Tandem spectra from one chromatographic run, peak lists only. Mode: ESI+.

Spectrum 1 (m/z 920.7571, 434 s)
```
(467.372,51)
(489.363,42)
(511.384,40)
(529.387,96)
(534.523,41)
(573.482,82)
(589.484,68)
(591.486,42)
(611.467,97)
(628.470,49)
(629.474,100)
(727.584,84)
(743.588,43)
(753.597,121)
(767.619,358)
(785.623,214)
(849.696,289)
(860.567,902)
(862.621,40)
(867.699,940)
(885.709,359)
(920.747,1000)
```

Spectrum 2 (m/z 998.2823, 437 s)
```
(184.076,8)
(221.084,8)
(223.063,10)
(266.996,13)
(281.051,34)
(297.079,9)
(299.064,8)
(341.018,42)
(355.070,148)
(359.030,9)
(371.102,170)
(429.088,123)
(445.121,111)
(503.110,53)
(519.137,27)
(741.191,7)
(963.249,92)
(998.286,1000)
```

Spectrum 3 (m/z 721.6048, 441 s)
```
(579.533,118)
(580.536,1000)
```

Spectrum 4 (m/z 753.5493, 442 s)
```
(349.197,23)
(350.205,14)
(361.275,21)
(362.275,20)
(367.193,78)
(368.212,13)
(369.350,233)
(370.355,185)
(385.203,283)
(392.293,11)
(612.542,15)
(718.548,27)
(735.543,21)
(736.556,35)
(753.557,1000)
```

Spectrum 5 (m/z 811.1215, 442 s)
```
(184.073,1000)
(793.657,44)
```

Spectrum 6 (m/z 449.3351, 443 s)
```
(59.063,605)
(449.335,1000)
```

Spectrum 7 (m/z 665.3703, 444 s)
```
(159.081,74)
(215.144,134)
(259.071,55)
(271.207,42)
(297.121,41)
(315.137,51)
(361.098,81)
(417.158,72)
(511.203,183)
(567.264,1000)
(623.328,602)
(665.373,816)
```

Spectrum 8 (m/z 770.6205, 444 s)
```
(335.224,46)
(369.352,1000)
(385.207,83)
(685.553,49)
(703.561,63)
(735.561,123)
(753.546,270)
```

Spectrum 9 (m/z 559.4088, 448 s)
```
(59.064,9)
(191.067,109)
(215.184,15)
(286.260,7)
(313.280,12)
(369.357,20)
(370.354,13)
(398.382,24)
(524.478,110)
(557.615,14)
(559.411,1000)
```

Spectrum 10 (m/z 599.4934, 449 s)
```
(81.075,14)
(91.070,15)
(97.105,23)
(107.086,24)
(162.131,10)
(233.230,24)
(369.342,68)
(369.355,45)
(370.348,143)
(384.372,61)
(487.328,162)
(487.344,164)
(543.402,128)
(597.584,57)
(599.498,1000)
```

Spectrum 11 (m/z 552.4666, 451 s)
```
(165.090,62)
(183.107,140)
(234.241,55)
(252.268,57)
(260.259,58)
(264.269,418)
(282.286,69)
(369.351,415)
(370.356,1000)
(516.494,82)
(516.523,70)
(534.528,644)
(535.409,83)
(535.529,59)
(535.549,131)
```

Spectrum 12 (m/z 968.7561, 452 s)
```
(573.499,51)
(574.493,47)
(575.503,539)
(599.503,60)
(601.512,85)
(605.478,44)
(615.501,100)
(623.516,60)
(631.495,160)
(635.461,81)
(651.464,80)
(659.467,152)
(677.470,113)
(729.568,44)
(767.643,46)
(807.631,82)
(857.659,42)
(875.680,65)
(897.694,359)
(915.703,1000)
(933.712,625)
(950.691,43)
(951.725,57)
```

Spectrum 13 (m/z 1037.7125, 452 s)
```
(219.173,108)
(325.180,40)
(365.245,24)
(370.353,20)
(480.258,62)
(510.258,23)
(550.320,56)
(550.351,37)
(566.314,38)
(566.344,17)
(578.515,23)
(698.416,28)
(710.419,17)
(725.551,21)
(728.416,57)
(728.434,47)
(766.469,65)
(778.409,37)
(784.479,71)
(784.503,22)
(834.458,73)
(834.488,36)
(890.546,49)
(916.580,18)
(917.512,18)
(946.581,172)
(964.593,33)
(966.744,18)
(984.649,26)
(1002.658,361)
(1002.727,20)
(1002.779,19)
(1019.635,30)
(1020.664,167)
(1020.704,18)
(1037.719,1000)
```

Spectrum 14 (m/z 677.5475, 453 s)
```
(147.116,52)
(161.134,38)
(309.204,108)
(369.352,678)
(383.332,102)
(617.172,64)
(659.544,46)
(677.546,1000)
```

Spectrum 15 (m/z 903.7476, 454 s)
```
(593.449,42)
(802.640,73)
(816.631,55)
(821.648,100)
(850.696,1000)
(868.704,114)
(903.749,122)
```

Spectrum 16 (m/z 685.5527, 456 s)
```
(369.352,221)
(383.331,1000)
(667.546,41)
(685.554,480)
```

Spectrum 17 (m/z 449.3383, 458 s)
```
(59.064,543)
(419.311,917)
(449.341,1000)
```

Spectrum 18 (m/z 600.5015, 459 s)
```
(369.351,918)
(415.260,91)
(565.526,67)
(583.472,54)
(600.509,1000)
```

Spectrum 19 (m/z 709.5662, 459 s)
```
(337.271,22)
(369.362,35)
(370.355,39)
(411.303,43)
(411.322,24)
(412.310,78)
(435.307,101)
(436.312,167)
(437.328,17)
(438.330,35)
(439.199,32)
(495.264,77)
(496.277,31)
(550.495,19)
(551.316,18)
(552.322,24)
(575.500,106)
(576.504,381)
(608.398,69)
(664.453,89)
(668.259,22)
(692.543,18)
(692.560,46)
(709.575,1000)
```

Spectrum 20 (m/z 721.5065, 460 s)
```
(59.063,71)
(299.200,8)
(317.211,8)
(318.213,7)
(353.231,15)
(367.338,10)
(368.340,8)
(369.351,119)
(370.353,173)
(383.329,8)
(384.334,9)
(576.485,9)
(579.538,8)
(580.534,41)
(668.544,81)
(686.552,27)
(719.192,11)
(721.504,1000)
```

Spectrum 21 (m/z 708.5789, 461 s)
```
(369.355,71)
(411.310,163)
(435.311,246)
(437.320,32)
(439.199,29)
(495.266,32)
(549.485,71)
(551.322,42)
(575.502,540)
(607.371,30)
(607.396,77)
(663.446,103)
(667.240,52)
(673.539,38)
(691.542,28)
(708.573,1000)
```

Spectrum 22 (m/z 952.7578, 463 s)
```
(184.072,57)
(573.490,100)
(599.496,47)
(617.436,46)
(813.691,48)
(899.711,1000)
(917.717,156)
```

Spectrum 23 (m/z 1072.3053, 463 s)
```
(221.085,11)
(223.065,9)
(266.999,7)
(281.048,31)
(295.100,7)
(297.078,12)
(299.065,6)
(341.018,28)
(355.069,120)
(359.035,6)
(369.116,6)
(371.101,135)
(429.089,79)
(445.118,85)
(503.104,50)
(519.125,8)
(519.146,9)
(577.135,11)
(608.397,10)
(662.346,12)
(663.456,35)
(664.460,42)
(665.462,24)
(681.490,28)
(682.489,15)
(741.177,5)
(799.158,22)
(815.201,11)
(815.217,7)
(1021.287,13)
(1037.269,98)
(1072.300,1000)
```

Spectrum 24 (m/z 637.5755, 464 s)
```
(337.273,136)
(338.277,154)
(339.290,152)
(340.291,197)
(602.520,1000)
(620.536,130)
```

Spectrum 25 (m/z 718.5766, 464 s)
```
(147.114,54)
(184.074,53)
(315.195,118)
(369.350,1000)
(370.354,570)
(371.355,385)
(383.328,68)
(583.495,41)
(683.535,128)
(683.570,44)
(683.602,41)
(701.502,48)
(701.544,42)
(718.576,953)
```

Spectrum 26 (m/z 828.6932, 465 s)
```
(184.073,815)
(264.261,73)
(369.356,173)
(630.612,59)
(648.628,476)
(666.638,1000)
(769.523,69)
(810.682,90)
```

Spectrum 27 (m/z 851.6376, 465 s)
```
(162.959,25)
(184.073,39)
(451.375,22)
(521.443,56)
(573.494,21)
(595.469,133)
(595.506,18)
(668.570,23)
(672.648,39)
(739.579,16)
(751.185,16)
(753.598,16)
(764.566,16)
(792.568,373)
(793.601,67)
(834.714,34)
(851.637,1000)
```

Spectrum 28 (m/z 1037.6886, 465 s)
```
(217.155,31)
(219.176,84)
(346.171,17)
(381.241,52)
(487.295,20)
(510.262,18)
(564.342,21)
(672.363,52)
(722.340,22)
(728.429,172)
(778.413,49)
(834.466,135)
(890.526,74)
(928.568,45)
(933.617,56)
(946.588,363)
(946.643,16)
(1002.650,32)
(1002.685,25)
(1037.693,1000)
```

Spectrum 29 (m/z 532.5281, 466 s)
```
(89.061,71)
(143.017,367)
(151.097,457)
(329.216,417)
(333.303,95)
(515.415,1000)
(532.529,917)
```

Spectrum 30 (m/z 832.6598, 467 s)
```
(184.074,22)
(369.348,9)
(517.856,13)
(575.506,10)
(577.510,14)
(612.607,46)
(630.619,49)
(634.610,17)
(649.512,13)
(652.624,86)
(670.634,230)
(774.634,22)
(792.555,22)
(797.618,13)
(803.121,42)
(803.628,11)
(814.567,17)
(815.614,10)
(819.685,11)
(832.658,1000)
```

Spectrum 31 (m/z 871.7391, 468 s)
```
(184.073,126)
(813.682,1000)
```

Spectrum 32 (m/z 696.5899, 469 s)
```
(369.351,1000)
(383.330,51)
(423.310,56)
(577.518,75)
(581.541,70)
(643.545,211)
(661.549,113)
(679.555,53)
(696.586,734)
```

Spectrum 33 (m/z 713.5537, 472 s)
```
(147.118,71)
(161.133,90)
(189.162,67)
(203.180,50)
(244.210,52)
(247.242,42)
(291.191,108)
(309.200,53)
(310.208,47)
(327.197,316)
(345.211,1000)
(367.340,76)
(368.343,107)
(369.353,884)
(370.354,889)
(385.354,59)
(386.353,52)
(411.362,136)
(660.543,81)
(678.561,167)
(695.566,44)
(696.539,92)
(696.570,140)
```

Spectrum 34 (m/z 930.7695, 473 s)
```
(595.470,45)
(877.723,1000)
(895.727,228)
(930.765,212)
```

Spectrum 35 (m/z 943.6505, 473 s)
```
(163.109,43)
(217.157,41)
(219.174,607)
(320.119,40)
(346.173,57)
(362.167,77)
(363.179,44)
(390.201,34)
(426.165,28)
(482.234,53)
(525.287,28)
(532.212,32)
(564.343,147)
(575.495,67)
(576.503,97)
(581.344,54)
(601.507,30)
(608.362,42)
(632.328,76)
(651.451,44)
(686.387,34)
(688.405,76)
(700.373,47)
(743.436,75)
(743.463,42)
(782.517,68)
(796.479,35)
(798.494,27)
(799.515,265)
(812.505,54)
(812.530,29)
(826.538,91)
(890.696,91)
(908.707,115)
(926.702,70)
(943.653,1000)
```

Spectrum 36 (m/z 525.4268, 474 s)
```
(147.113,48)
(185.079,54)
(334.288,289)
(369.354,1000)
(369.381,228)
(507.347,178)
(508.531,790)
```

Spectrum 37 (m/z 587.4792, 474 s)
```
(69.073,34)
(135.118,50)
(147.115,48)
(201.126,35)
(201.167,48)
(205.198,49)
(215.180,77)
(219.099,64)
(219.143,42)
(233.233,46)
(257.232,66)
(313.275,513)
(314.278,562)
(367.340,87)
(369.353,783)
(370.353,154)
(552.504,845)
(570.523,75)
(587.479,1000)
```

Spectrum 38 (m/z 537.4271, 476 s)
```
(81.071,44)
(215.175,44)
(233.226,62)
(264.270,47)
(281.058,41)
(282.050,43)
(369.353,1000)
(416.035,50)
```

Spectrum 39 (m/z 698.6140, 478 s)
```
(295.226,60)
(367.337,102)
(369.353,1000)
(425.325,52)
(579.531,43)
(645.559,44)
(663.571,220)
```

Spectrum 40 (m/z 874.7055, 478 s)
```
(184.075,47)
(369.351,23)
(523.464,20)
(529.456,25)
(545.456,36)
(547.473,18)
(549.489,20)
(553.383,13)
(559.441,22)
(575.512,14)
(577.517,43)
(579.534,19)
(589.483,32)
(597.485,28)
(601.410,12)
(601.511,13)
(603.469,17)
(603.547,22)
(629.473,13)
(786.606,15)
(787.578,24)
(787.608,42)
(787.630,18)
(787.668,13)
(801.691,24)
(814.590,19)
(816.651,111)
(816.685,47)
(821.659,28)
(821.697,17)
(839.681,146)
(844.646,18)
(856.571,19)
(857.577,16)
(857.682,23)
(874.700,1000)
```

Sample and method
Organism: Rattus norvegicus
Run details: material: plasma; time: 52 weeks of diet; treatment: caloric restriction 40%; genotype: low capacity runner; feeding state: Fast; method: reversed phase LC-QTOF
Project: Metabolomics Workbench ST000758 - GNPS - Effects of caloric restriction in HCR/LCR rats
